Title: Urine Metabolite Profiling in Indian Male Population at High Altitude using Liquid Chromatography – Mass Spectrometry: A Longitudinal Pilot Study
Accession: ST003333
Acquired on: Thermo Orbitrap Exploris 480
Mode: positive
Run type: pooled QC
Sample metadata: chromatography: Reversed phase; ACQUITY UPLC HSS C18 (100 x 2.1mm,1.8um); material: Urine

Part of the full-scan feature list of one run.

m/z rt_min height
297.1085 3.23 7.7e6
140.0708 3.23 7.3e6
319.0664 3.23 6.6e6
182.0272 3.23 3.8e6
254.0485 3.23 3.6e6
228.1346 3.23 3.3e6
293.0571 3.24 5.5e6
225.0695 3.24 3.6e6
137.0460 3.24 3.3e6
140.0167 3.24 3.2e6
143.0341 3.24 2.3e6
239.1005 3.24 2.0e6
151.0616 3.26 6.1e6
189.0759 3.26 4.1e6
204.0869 3.26 3.4e6
515.1636 3.26 2.8e6
294.1089 3.26 2.6e6
354.1301 3.28 6.8e6
245.0958 3.29 1.6e7
140.0708 3.29 1.2e7
181.0974 3.29 8.7e6
364.1244 3.29 6.7e6
114.0914 3.29 4.5e6
278.0697 3.29 4.0e6
180.0634 3.29 2.9e6
266.1061 3.29 2.8e6
182.0790 3.29 2.4e6
189.0760 3.31 5.9e6
171.0654 3.31 4.4e6
269.0595 3.31 3.6e6
162.0222 3.31 2.5e6
347.0978 3.31 2.2e6
178.0899 3.34 1.1e7
114.0914 3.34 7.0e6
231.1343 3.36 1.5e7
267.1343 3.36 2.7e6
101.0792 3.36 2.3e6
142.0864 3.37 5.7e6
288.1446 3.37 3.9e6
292.0603 3.39 1.2e7
144.1021 3.39 4.1e6
222.0798 3.41 9.0e6
180.0658 3.41 7.1e6
762.1745 3.41 5.2e6
1010.2218 3.41 2.5e6
234.0798 3.41 2.1e6
221.0924 3.42 1.5e7
121.0721 3.42 7.9e6
110.0602 3.42 6.5e6
212.1033 3.44 9.7e6
249.0543 3.44 9.4e6
237.0873 3.44 5.3e6
266.0809 3.44 2.3e6
274.1653 3.45 1.4e7
254.0098 3.45 8.5e6
169.0358 3.45 4.7e6
372.1772 3.45 4.2e6
301.0783 3.45 3.0e6
532.0988 3.45 2.8e6
375.2245 3.47 3.3e6
247.0751 3.47 3.0e6
121.0721 3.49 6.6e6
396.1508 3.50 4.5e6
802.2202 3.54 2.2e6
112.0507 3.55 7.8e6
269.1137 3.55 3.3e6
263.1395 3.55 2.9e6
517.1243 3.55 2.6e6
287.0878 3.57 2.6e6
180.0658 3.58 7.1e6
261.1449 3.60 6.1e6
230.1390 3.60 6.0e6
384.1885 3.60 3.8e6
276.0176 3.60 3.6e6
177.1389 3.60 2.8e6
293.1500 3.60 2.7e6
262.1653 3.62 4.8e6
243.1707 3.63 4.1e6
127.0755 3.63 3.0e6
374.1387 3.63 2.4e6
214.0350 3.63 2.2e6
209.0924 3.65 9.8e6
145.0861 3.65 9.1e6
274.1653 3.65 7.9e6
164.0378 3.65 2.8e6
378.1666 3.65 2.7e6
639.2197 3.65 2.5e6
182.1178 3.65 2.2e6
205.1186 3.65 2.0e6
251.0778 3.66 1.9e7
221.0924 3.66 1.5e7
453.1988 3.66 1.4e7
137.0460 3.66 1.2e7
477.1737 3.66 4.2e6
452.1770 3.66 3.7e6
288.1446 3.66 3.6e6
320.1821 3.66 2.7e6
244.1295 3.66 2.5e6
130.0500 3.68 9.1e6
238.0713 3.68 7.0e6
109.0285 3.68 3.5e6
249.0849 3.68 3.3e6
481.1937 3.68 2.6e6
246.1452 3.68 2.3e6
276.1809 3.70 6.0e6
628.6093 3.70 4.7e6
375.2244 3.70 4.0e6
277.0799 3.70 3.5e6
237.0873 3.70 2.4e6
268.1044 3.70 2.3e6
125.1075 3.70 2.2e6
283.1405 3.70 2.1e6
218.1390 3.71 1.0e7
208.1334 3.71 8.7e6
200.1284 3.71 8.6e6
305.0871 3.71 4.0e6
129.0548 3.71 4.0e6
460.1933 3.71 2.3e6
223.1080 3.71 2.2e6
446.2140 3.71 2.1e6
198.0764 3.73 9.8e6
216.0870 3.73 9.8e6
202.1077 3.73 8.8e6
184.0971 3.73 4.6e6
207.0511 3.73 4.2e6
170.1178 3.73 2.4e6
256.0794 3.73 2.4e6
143.0527 3.73 2.1e6
242.1001 3.75 5.0e6
311.1242 3.75 4.6e6
130.0500 3.76 1.2e7
118.0864 3.76 7.9e6
161.0923 3.76 4.1e6
194.1034 3.76 3.6e6
183.1130 3.76 2.8e6
259.0750 3.76 2.5e6
110.0602 3.78 1.3e7
264.0870 3.78 6.9e6
263.1030 3.78 4.8e6
265.0744 3.78 3.7e6
394.1726 3.78 3.1e6
129.0660 3.78 3.0e6
107.0495 3.78 3.0e6
546.5847 3.78 2.7e6
561.2198 3.78 2.7e6
194.1039 3.79 1.6e7
531.1829 3.79 1.4e7
130.0502 3.79 1.2e7
303.0956 3.79 8.5e6
197.0671 3.79 7.0e6
527.2356 3.79 3.3e6
331.0963 3.81 8.2e6
438.1879 3.81 4.8e6
470.1776 3.81 4.1e6
196.0971 3.81 4.0e6
256.1183 3.81 3.6e6
334.1864 3.81 3.0e6
178.0899 3.81 2.7e6
195.1230 3.81 2.7e6
542.2493 3.81 2.4e6
580.2634 3.81 2.4e6
247.1292 3.83 2.0e7
155.0817 3.83 4.0e6
362.1088 3.83 3.9e6
279.0979 3.83 2.8e6
460.0980 3.83 2.8e6
253.1186 3.83 2.6e6
295.0863 3.84 1.1e7
184.0606 3.84 4.4e6
139.1232 3.84 2.8e6
170.0814 3.84 2.5e6
152.1072 3.86 4.8e6
236.0954 3.86 4.1e6
389.2025 3.86 3.4e6
322.1687 3.86 2.7e6
222.1128 3.86 2.6e6
379.1241 3.86 2.1e6
232.1633 3.87 4.4e6
173.0809 3.87 3.9e6
232.1458 3.87 3.9e6
231.0841 3.87 3.6e6
254.1602 3.87 3.6e6
496.1668 3.87 3.3e6
209.1022 3.87 3.3e6
718.2830 3.87 3.2e6
610.2835 3.87 2.8e6
558.2524 3.89 6.6e6
182.0811 3.89 5.9e6
218.0427 3.89 5.8e6
696.3181 3.89 5.7e6
312.1017 3.89 5.2e6
254.1139 3.89 3.1e6
856.0586 3.89 2.3e6
184.0607 3.91 1.4e7
423.1866 3.91 6.2e6
361.1723 3.91 5.0e6
789.3440 3.91 4.2e6
440.2139 3.91 3.9e6
233.1518 3.91 3.6e6
288.0541 3.91 2.1e6
567.3144 3.91 2.0e6
223.1080 3.92 6.9e6
213.1237 3.92 5.6e6
207.0511 3.92 4.2e6
138.0551 3.92 3.5e6
390.1403 3.92 2.6e6
189.1025 3.92 2.4e6
276.1081 3.92 2.4e6
102.1278 3.94 1.8e7
549.2473 3.94 8.7e6
553.1673 3.94 3.2e6
260.0590 3.94 2.3e6
318.1664 3.94 2.0e6
223.1002 3.96 9.4e6
380.0959 3.96 9.2e6
471.1730 3.96 5.7e6
715.2197 3.96 3.8e6
438.1978 3.96 3.1e6
732.2462 3.96 2.5e6
396.0699 3.96 2.3e6
311.1606 3.96 2.3e6
197.1287 3.96 2.2e6
403.1719 3.96 2.2e6
320.2072 3.96 2.1e6
108.0445 3.96 2.1e6
238.0938 3.97 1.1e7
177.9993 3.97 3.6e6
278.1061 3.97 3.1e6
384.1660 3.97 2.8e6
382.1364 3.99 9.1e6
263.1394 3.99 6.8e6
287.1606 3.99 3.6e6
309.1425 3.99 3.4e6
356.1710 3.99 3.0e6
224.1033 3.99 2.8e6
244.1295 3.99 2.4e6
263.1030 3.99 2.3e6
357.1047 4.00 1.3e7
297.1813 4.00 1.1e7
750.6729 4.00 7.0e6
281.1071 4.00 3.4e6
230.1026 4.00 2.7e6
162.0552 4.00 2.5e6
344.2073 4.00 2.2e6
316.2236 4.02 2.0e7
213.0985 4.02 9.1e6
271.0752 4.02 8.4e6
153.0661 4.02 6.1e6
328.2236 4.02 5.6e6
397.1112 4.02 4.5e6
314.1603 4.02 3.8e6
754.3418 4.02 3.3e6
351.0322 4.02 3.0e6
167.0566 4.02 2.7e6
261.0908 4.02 2.5e6
102.1278 4.04 1.9e7
288.1446 4.04 1.6e7
296.1358 4.04 1.0e7
180.0870 4.04 9.2e6
229.1186 4.04 6.6e6
185.1035 4.04 6.3e6
326.1100 4.04 5.9e6
281.1864 4.04 4.4e6
376.1721 4.04 4.3e6
276.0541 4.04 2.7e6
231.1707 4.04 2.3e6
129.0547 4.05 9.4e6
456.7256 4.05 5.6e6
361.1724 4.05 4.5e6
146.0814 4.05 4.1e6
310.0925 4.05 3.6e6
621.2507 4.05 3.1e6
241.1186 4.05 3.0e6
821.2925 4.05 3.0e6
432.1621 4.05 2.5e6
223.1444 4.07 9.6e6
332.1708 4.07 4.5e6
447.2168 4.07 4.3e6
285.1272 4.07 4.3e6
187.1444 4.07 3.9e6
198.1128 4.07 3.4e6
334.1130 4.07 3.2e6
1106.4804 4.07 3.0e6
313.1279 4.09 9.5e6
425.1899 4.09 5.7e6
201.1237 4.09 4.6e6
181.0854 4.09 4.0e6
1141.9989 4.09 3.2e6
255.1343 4.10 1.7e7
551.2091 4.10 7.0e6
238.1078 4.10 5.8e6
670.2208 4.10 5.1e6
432.1708 4.10 3.2e6
243.1343 4.10 3.2e6
191.0818 4.10 2.4e6
519.2668 4.10 2.2e6
688.9832 4.10 2.1e6
267.1233 4.10 2.1e6
605.2196 4.12 1.7e7
165.0548 4.12 1.1e7
327.0692 4.12 8.3e6
183.0654 4.12 7.8e6
381.0799 4.12 5.6e6
412.1656 4.12 5.6e6
359.0979 4.12 5.5e6
482.1700 4.12 4.9e6
173.0811 4.13 7.1e6
155.0705 4.13 5.9e6
174.0222 4.13 5.7e6
156.0116 4.13 4.9e6
137.0599 4.13 3.9e6
101.0598 4.13 3.5e6
693.9832 4.13 3.3e6
304.1661 4.13 2.2e6
334.1866 4.15 1.5e7
115.0755 4.15 7.9e6
160.0971 4.15 7.2e6
200.0379 4.15 4.2e6
329.0807 4.15 4.1e6
162.0222 4.15 4.0e6
253.1300 4.15 3.8e6
385.1126 4.15 2.5e6
182.0273 4.15 2.3e6
224.1285 4.17 1.2e7
171.0654 4.17 3.5e6
397.1976 4.17 3.5e6
273.1449 4.17 3.3e6
107.0493 4.17 2.3e6
263.1029 4.17 2.2e6
362.1564 4.18 1.1e7
151.1232 4.18 6.7e6
225.1349 4.18 6.0e6
292.0854 4.18 4.2e6
618.7846 4.18 2.9e6
299.1605 4.18 2.6e6
324.1195 4.18 2.6e6
526.2444 4.18 2.2e6
190.1076 4.20 5.9e6
197.0560 4.20 5.9e6
346.2229 4.20 5.4e6
197.0811 4.20 4.5e6
459.1729 4.20 4.4e6
334.1614 4.20 4.3e6
256.0754 4.20 4.3e6
172.0971 4.20 3.7e6
179.0706 4.20 3.3e6
322.0708 4.20 3.3e6
230.1866 4.20 3.2e6
683.6515 4.20 3.1e6
233.1023 4.20 2.4e6
344.1456 4.20 2.4e6
307.0921 4.20 2.1e6
158.0814 4.21 1.6e7
143.1181 4.21 1.1e7
196.0605 4.21 1.0e7
167.1181 4.21 7.1e6
391.2323 4.21 6.0e6
186.1261 4.21 5.9e6
320.2072 4.21 4.8e6
436.2297 4.21 4.5e6
267.0979 4.21 4.1e6
346.1137 4.21 3.5e6
412.1821 4.21 3.3e6
369.2502 4.21 3.2e6
241.1187 4.21 3.1e6
298.1884 4.21 2.9e6
187.1443 4.21 2.9e6
223.0847 4.21 2.6e6
279.0650 4.21 2.6e6
374.1089 4.21 2.5e6
445.1826 4.21 2.4e6
286.1290 4.21 2.4e6
389.1199 4.21 2.3e6
400.1609 4.21 2.3e6
332.1345 4.23 9.9e6
390.1402 4.23 6.1e6
394.1140 4.23 4.9e6
433.1461 4.23 4.7e6
139.1232 4.23 4.2e6
190.0899 4.23 3.8e6
266.0333 4.23 3.6e6
314.0923 4.23 3.5e6
185.1357 4.23 3.3e6
375.1405 4.23 3.0e6
218.0815 4.23 2.7e6
203.0917 4.23 2.2e6
422.1666 4.23 2.1e6
231.1343 4.25 9.6e6
368.1459 4.25 6.7e6
489.1182 4.25 5.6e6
305.1540 4.25 4.2e6
392.1195 4.25 3.0e6
167.0341 4.25 2.3e6
138.0552 4.25 2.2e6
409.1725 4.25 2.2e6
297.1813 4.26 1.3e7
262.0747 4.26 1.1e7
418.1354 4.26 6.1e6
492.1846 4.26 4.6e6
313.1035 4.26 4.2e6
